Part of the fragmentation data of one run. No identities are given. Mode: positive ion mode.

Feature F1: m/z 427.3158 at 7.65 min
[(123.088;43);(135.114;33);(175.150;39);(184.075;44);(427.316;999)]

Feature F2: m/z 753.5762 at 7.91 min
[(146.985;142);(184.073;999);(361.273;343);(362.273;124);(392.294;108);(415.201;169);(416.194;113);(570.520;232);(571.527;141);(694.517;275)]

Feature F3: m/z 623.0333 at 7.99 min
[(393.972;248);(413.972;129);(415.973;210);(455.989;147);(475.991;316);(477.988;401);(540.007;999);(541.009;231);(558.017;284);(623.035;869)]

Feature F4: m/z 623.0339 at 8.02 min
[(331.962;118);(393.965;248);(413.979;186);(415.952;140);(455.983;216);(475.995;222);(477.993;353);(540.007;999);(558.018;391);(623.031;680)]

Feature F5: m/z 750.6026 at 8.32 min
[(119.091;58);(184.072;198);(301.145;124);(360.328;74);(361.269;60);(413.267;999);(414.262;207);(570.510;101);(694.513;91);(748.556;57)]

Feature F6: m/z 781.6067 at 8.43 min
[(146.982;85);(184.071;999);(185.074;32);(389.305;143);(390.309;34);(441.293;250);(442.297;113);(598.549;125);(599.547;32);(722.533;48)]

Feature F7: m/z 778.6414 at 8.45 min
[(146.977;200);(184.070;527);(389.307;266);(441.294;999);(442.256;66);(442.302;245);(443.301;58);(598.520;92);(598.564;130);(722.538;145)]

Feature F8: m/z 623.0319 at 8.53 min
[(351.961;137);(393.963;239);(413.970;154);(456.006;158);(475.996;232);(477.939;180);(477.993;486);(540.005;999);(558.015;411);(623.033;689)]

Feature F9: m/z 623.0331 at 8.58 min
[(331.944;161);(393.968;424);(413.982;167);(415.976;166);(455.988;309);(475.994;339);(477.989;442);(540.006;949);(558.012;318);(623.031;999)]

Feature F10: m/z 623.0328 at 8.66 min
[(331.941;158);(393.970;203);(415.973;182);(455.978;270);(475.991;309);(477.990;330);(540.008;999);(541.002;127);(558.014;342);(623.034;842)]

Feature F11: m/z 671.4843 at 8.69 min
[(211.056;150);(317.207;135);(391.249;207);(418.276;144);(431.279;138);(583.396;999);(584.402;390);(653.463;198);(654.475;150);(671.475;380)]

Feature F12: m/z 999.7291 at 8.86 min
[(263.195;44);(313.178;685);(314.182;159);(315.174;42);(553.387;999);(554.392;325);(555.388;100)]

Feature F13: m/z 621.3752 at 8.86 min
[(263.194;76);(313.179;999);(314.184;136);(393.974;73);(455.982;59);(477.986;136);(540.000;295);(553.381;359);(554.380;143);(558.007;92)]

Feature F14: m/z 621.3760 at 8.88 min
[(313.179;999);(314.185;143);(393.957;127);(415.975;122);(475.995;184);(540.005;621);(553.391;377);(554.384;157);(558.013;170);(619.457;172)]

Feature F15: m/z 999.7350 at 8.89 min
[(226.956;50);(263.194;47);(313.180;899);(314.185;108);(315.184;48);(553.317;117);(553.385;999);(554.392;282);(555.397;98);(569.390;78)]

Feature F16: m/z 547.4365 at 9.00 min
[(158.959;314);(210.183;354);(216.924;262);(228.952;127);(294.867;144);(298.333;149);(463.336;130);(545.339;227);(545.455;501);(547.435;999)]

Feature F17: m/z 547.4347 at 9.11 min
[(95.090;192);(184.885;410);(205.072;194);(216.921;558);(218.920;254);(252.876;211);(298.349;288);(431.398;218);(545.441;999);(547.428;994)]

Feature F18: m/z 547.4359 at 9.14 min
[(158.960;159);(220.005;161);(226.867;225);(242.845;185);(281.232;159);(317.210;188);(445.347;183);(478.333;161);(545.453;988);(547.428;999)]

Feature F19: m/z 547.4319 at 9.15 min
[(158.950;118);(165.054;108);(205.114;107);(216.900;145);(234.151;161);(298.341;193);(489.393;112);(545.363;101);(545.452;747);(547.434;999)]

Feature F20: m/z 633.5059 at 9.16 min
[(139.039;94);(158.959;287);(195.104;103);(226.949;491);(307.167;110);(532.446;97);(630.480;263);(631.367;100);(631.482;999);(633.499;988)]

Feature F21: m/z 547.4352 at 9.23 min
[(127.109;46);(158.965;72);(216.921;96);(319.256;74);(405.325;46);(503.404;53);(544.418;67);(544.463;48);(545.455;465);(547.430;999)]

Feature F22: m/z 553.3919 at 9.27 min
[(158.967;94);(216.916;58);(226.948;89);(298.352;89);(313.179;352);(314.179;64);(550.427;91);(550.506;87);(550.620;999);(551.631;607)]

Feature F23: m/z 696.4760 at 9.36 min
[(560.500;999);(561.506;289);(562.511;105)]

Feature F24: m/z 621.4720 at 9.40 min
[(209.112;292);(226.951;286);(455.974;296);(475.992;333);(477.994;999);(540.008;734);(558.021;490);(560.513;484);(561.499;333);(619.495;868)]

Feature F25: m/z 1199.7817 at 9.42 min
[(226.956;75);(294.942;22);(362.925;42);(430.915;20);(663.368;20);(732.420;25);(788.489;23);(1197.694;39);(1197.765;101);(1199.782;999)]

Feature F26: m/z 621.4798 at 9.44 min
[(393.977;188);(415.975;167);(475.987;175);(477.997;183);(540.005;999);(558.014;198);(559.024;198);(561.505;196);(619.500;301);(619.530;308)]

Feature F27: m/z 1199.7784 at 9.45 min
[(216.921;22);(1181.804;17);(1197.760;24);(1197.832;16);(1199.781;999)]

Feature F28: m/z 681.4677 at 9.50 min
[(162.064;57);(200.952;58);(216.923;156);(237.123;61);(560.504;69);(613.350;75);(613.481;999);(614.399;75);(614.480;405);(615.504;163)]

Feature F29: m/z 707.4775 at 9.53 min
[(325.207;47);(639.351;38);(639.497;999);(640.498;454);(641.495;125);(705.522;30)]

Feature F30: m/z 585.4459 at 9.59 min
[(158.962;89);(208.170;41);(208.204;40);(216.916;94);(226.954;63);(244.985;51);(333.153;50);(519.345;38);(529.376;69);(585.450;999)]

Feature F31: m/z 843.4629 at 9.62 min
[(158.964;999);(159.963;81);(200.952;124);(226.913;71);(226.952;581);(294.935;71);(337.286;73);(345.264;64);(639.500;284);(641.498;74)]

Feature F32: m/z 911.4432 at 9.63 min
[(158.965;425);(200.943;42);(216.922;46);(226.890;49);(226.950;999);(227.953;46);(294.941;113);(362.908;33);(613.455;36);(639.500;115)]

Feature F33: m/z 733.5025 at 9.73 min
[(158.964;127);(200.953;116);(226.949;237);(665.505;999);(666.508;622);(667.485;102);(667.536;100);(668.519;77);(730.532;70);(731.561;113)]

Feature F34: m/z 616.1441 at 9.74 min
[(240.100;264);(241.089;256);(299.062;212);(300.069;264);(301.052;224);(356.068;194);(357.068;268);(358.046;268);(613.457;240);(616.136;999)]

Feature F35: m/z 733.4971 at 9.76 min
[(226.948;297);(309.156;73);(349.208;85);(665.379;99);(665.433;150);(665.507;999);(666.450;182);(666.510;671);(667.530;157);(731.555;79)]

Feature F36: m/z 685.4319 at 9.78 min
[(615.494;6);(685.432;999)]

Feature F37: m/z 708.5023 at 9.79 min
[(439.199;240);(495.264;999);(496.260;285);(551.331;820);(552.332;298);(607.388;662);(608.391;287);(639.492;499);(640.496;217);(663.454;377)]

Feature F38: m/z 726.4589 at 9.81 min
[(685.431;999);(686.435;444);(687.439;108)]

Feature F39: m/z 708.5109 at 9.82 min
[(439.199;296);(495.262;999);(496.274;276);(551.326;857);(552.330;344);(607.379;854);(608.385;352);(639.485;286);(663.449;572);(664.462;286)]

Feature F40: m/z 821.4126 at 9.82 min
[(158.962;730);(226.948;516);(615.497;334);(616.495;132);(617.481;69);(685.329;102);(685.427;999);(686.310;49);(686.436;397);(687.440;206)]

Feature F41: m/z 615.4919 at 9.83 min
[(147.102;45);(240.100;100);(285.032;48);(357.054;43);(404.919;47);(613.473;104);(615.489;999)]

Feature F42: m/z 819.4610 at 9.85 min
[(153.137;178);(158.153;115);(158.925;89);(158.964;999);(226.950;544);(615.506;376);(616.496;167);(685.433;380);(686.407;103);(686.444;184)]

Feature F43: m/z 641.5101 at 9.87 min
[(237.102;56);(254.246;173);(639.131;56);(639.498;75);(641.506;999)]

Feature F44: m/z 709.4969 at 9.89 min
[(495.268;58);(551.319;70);(607.376;53);(641.372;41);(641.511;999);(642.511;400);(643.517;123)]

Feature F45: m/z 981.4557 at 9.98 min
[(158.963;337);(226.949;999);(270.966;30);(294.936;135);(362.932;42);(448.190;37);(641.518;39);(642.516;48);(848.657;38)]

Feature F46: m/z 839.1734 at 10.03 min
[(158.960;67);(216.923;98);(223.066;62);(226.950;542);(357.065;64);(360.032;62);(362.886;58);(362.918;149);(430.907;76);(839.176;999)]

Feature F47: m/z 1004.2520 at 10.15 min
[(158.962;338);(218.898;68);(226.911;102);(226.949;999);(270.981;75);(294.939;72);(355.065;79);(362.932;81);(668.525;72);(1004.251;308)]

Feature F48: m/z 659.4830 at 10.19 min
[(158.961;65);(226.946;79);(301.200;118);(589.464;68);(589.538;68);(590.555;80);(591.495;999);(592.491;472);(593.500;101);(657.524;155)]

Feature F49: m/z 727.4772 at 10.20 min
[(158.964;182);(591.493;999);(592.495;403);(593.513;78);(667.529;87);(685.430;587);(686.429;279);(687.439;110);(725.540;110);(725.580;155)]

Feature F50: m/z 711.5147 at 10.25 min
[(327.230;51);(641.522;30);(643.249;31);(643.360;34);(643.411;108);(643.528;999);(644.526;321);(645.528;92)]

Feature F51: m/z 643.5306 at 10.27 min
[(159.115;61);(223.219;79);(235.170;113);(443.346;56);(576.498;58);(577.489;57);(640.557;92);(641.488;63);(641.541;122);(643.529;999)]

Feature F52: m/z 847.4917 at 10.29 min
[(158.965;999);(159.971;87);(176.054;62);(226.921;126);(226.951;523);(643.438;71);(643.530;449);(644.507;112);(644.547;134);(645.531;73)]

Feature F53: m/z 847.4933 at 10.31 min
[(158.965;999);(226.954;981);(351.246;56);(575.441;53);(643.434;67);(643.529;499);(644.427;77);(644.516;117);(644.564;74);(645.546;69)]

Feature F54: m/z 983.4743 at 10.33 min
[(158.963;431);(226.885;37);(226.952;999);(227.952;39);(228.955;37);(294.939;111);(643.543;40)]

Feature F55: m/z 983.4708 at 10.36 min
[(158.965;288);(159.956;41);(226.952;999);(294.935;144);(362.915;60);(473.384;40);(617.526;33);(643.524;56);(644.471;34);(832.525;34)]

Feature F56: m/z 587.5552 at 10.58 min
[(174.999;55);(226.951;74);(585.515;43);(587.547;999)]

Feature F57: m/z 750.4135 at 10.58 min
[(158.967;119);(226.952;234);(616.560;121);(617.518;224);(617.561;122);(678.558;114);(709.379;999);(710.386;473);(711.388;282);(712.375;210)]

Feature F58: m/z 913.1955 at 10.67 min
[(103.054;67);(216.923;77);(226.948;999);(227.952;70);(299.059;61);(361.015;57);(643.447;56);(643.567;54);(775.606;49);(913.202;243)]

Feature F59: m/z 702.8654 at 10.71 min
[(158.964;255);(159.959;37);(226.887;55);(226.949;999);(270.969;32);(294.939;43);(316.897;33);(362.905;35);(430.911;49);(684.616;33)]

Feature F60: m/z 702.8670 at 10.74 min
[(158.962;391);(162.050;34);(226.886;32);(226.951;999);(228.954;38);(294.934;76);(362.920;125);(603.502;47);(699.615;39)]

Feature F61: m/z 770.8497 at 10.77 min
[(158.964;219);(184.070;50);(226.893;58);(226.952;999);(227.940;59);(294.942;105);(362.924;142);(430.909;45);(631.535;47);(768.563;31)]

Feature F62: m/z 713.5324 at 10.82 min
[(158.960;49);(200.946;53);(382.860;38);(643.524;156);(645.401;52);(645.540;999);(646.533;448);(647.549;138);(710.594;37);(711.409;46)]

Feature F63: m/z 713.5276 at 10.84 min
[(329.239;33);(643.521;67);(644.526;52);(645.537;999);(646.541;470);(647.460;32);(647.541;110)]

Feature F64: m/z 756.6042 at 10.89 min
[(226.954;87);(619.528;263);(620.526;125);(686.596;190);(687.585;167);(688.432;119);(688.615;999);(689.624;531);(690.631;177);(692.612;373)]

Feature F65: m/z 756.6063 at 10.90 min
[(226.940;108);(619.533;156);(686.574;174);(687.606;176);(688.463;77);(688.626;999);(689.593;435);(689.619;372);(690.623;205);(692.615;304)]

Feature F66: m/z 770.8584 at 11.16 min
[(158.962;118);(184.072;37);(195.096;48);(226.898;48);(226.951;999);(294.932;61);(362.927;94);(430.904;37);(599.490;31);(767.625;33)]

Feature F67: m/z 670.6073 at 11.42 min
[(135.001;126);(227.956;82);(270.973;46);(297.981;45);(670.604;999)]

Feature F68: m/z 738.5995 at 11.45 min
[(158.958;103);(226.946;195);(670.500;194);(670.603;999);(671.474;90);(671.510;80);(671.612;499);(672.624;142);(674.594;129);(736.656;59)]

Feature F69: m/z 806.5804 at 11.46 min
[(184.073;73);(200.948;70);(226.917;92);(226.952;122);(294.893;83);(670.607;999);(671.500;91);(671.601;325);(672.619;123);(804.677;83)]

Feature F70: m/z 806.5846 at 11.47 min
[(109.104;70);(159.967;64);(172.038;68);(184.068;141);(226.950;244);(670.500;79);(670.607;999);(671.606;543);(672.593;145);(674.589;130)]

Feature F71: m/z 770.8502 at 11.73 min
[(158.964;139);(226.951;999);(294.930;54);(362.924;130);(430.904;46);(706.626;42)]

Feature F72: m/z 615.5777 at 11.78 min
[(135.004;49);(158.961;91);(202.985;52);(204.980;73);(234.997;49);(488.349;63);(615.578;999)]

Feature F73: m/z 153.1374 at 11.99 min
[(96.083;61);(111.094;100);(125.091;49);(139.123;51);(153.140;999)]

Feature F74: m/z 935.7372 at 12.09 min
[(135.005;102);(200.947;144);(226.947;999);(286.985;78);(294.931;187);(362.922;220);(430.873;154);(596.863;76);(847.542;77);(847.638;98)]

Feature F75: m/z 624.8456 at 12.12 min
[(158.961;205);(200.936;84);(216.922;276);(226.945;402);(540.009;97);(540.995;83);(557.990;101);(621.879;82);(622.019;999);(623.008;207)]

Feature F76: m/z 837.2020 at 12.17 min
[(146.980;85);(158.963;156);(226.950;999);(227.955;58);(294.943;109);(362.860;54);(362.927;235);(430.913;190);(650.534;68);(837.192;134)]

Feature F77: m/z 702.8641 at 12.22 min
[(158.963;271);(226.950;999);(227.948;30);(294.938;48);(362.923;101);(430.912;55)]

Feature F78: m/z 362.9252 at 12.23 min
[(158.961;999);(214.138;49);(226.933;133);(226.954;238)]

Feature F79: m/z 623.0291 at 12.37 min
[(393.966;161);(413.977;136);(415.975;153);(455.982;224);(475.995;156);(477.991;353);(540.005;885);(540.999;133);(558.022;315);(623.030;999)]

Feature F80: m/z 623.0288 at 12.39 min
[(393.967;205);(413.973;172);(415.972;184);(455.985;227);(475.993;250);(477.986;445);(540.000;999);(541.008;182);(558.020;384);(623.033;957)]

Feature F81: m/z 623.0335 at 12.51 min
[(331.951;140);(393.972;272);(413.976;172);(415.970;162);(455.986;219);(475.992;235);(477.990;418);(540.005;933);(558.017;369);(623.030;999)]

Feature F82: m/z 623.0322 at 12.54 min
[(331.953;126);(393.967;284);(413.978;122);(415.972;130);(455.986;193);(475.990;200);(477.991;339);(540.006;999);(558.015;328);(623.032;820)]

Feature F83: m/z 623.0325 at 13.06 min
[(331.952;155);(393.973;296);(413.969;146);(415.972;162);(455.988;215);(475.993;273);(477.988;427);(540.005;999);(558.017;311);(623.031;860)]

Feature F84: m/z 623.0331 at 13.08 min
[(331.954;153);(393.969;256);(413.974;150);(415.973;121);(455.986;207);(475.991;242);(477.991;359);(540.006;999);(558.016;331);(623.032;931)]

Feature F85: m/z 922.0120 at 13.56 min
[(789.962;53);(922.010;999)]

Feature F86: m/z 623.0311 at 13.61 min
[(331.953;129);(393.967;261);(413.976;172);(415.972;145);(455.987;195);(475.994;225);(477.988;434);(540.007;999);(558.016;328);(623.032;946)]

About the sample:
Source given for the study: animalia
Instrument: maXis
Preparation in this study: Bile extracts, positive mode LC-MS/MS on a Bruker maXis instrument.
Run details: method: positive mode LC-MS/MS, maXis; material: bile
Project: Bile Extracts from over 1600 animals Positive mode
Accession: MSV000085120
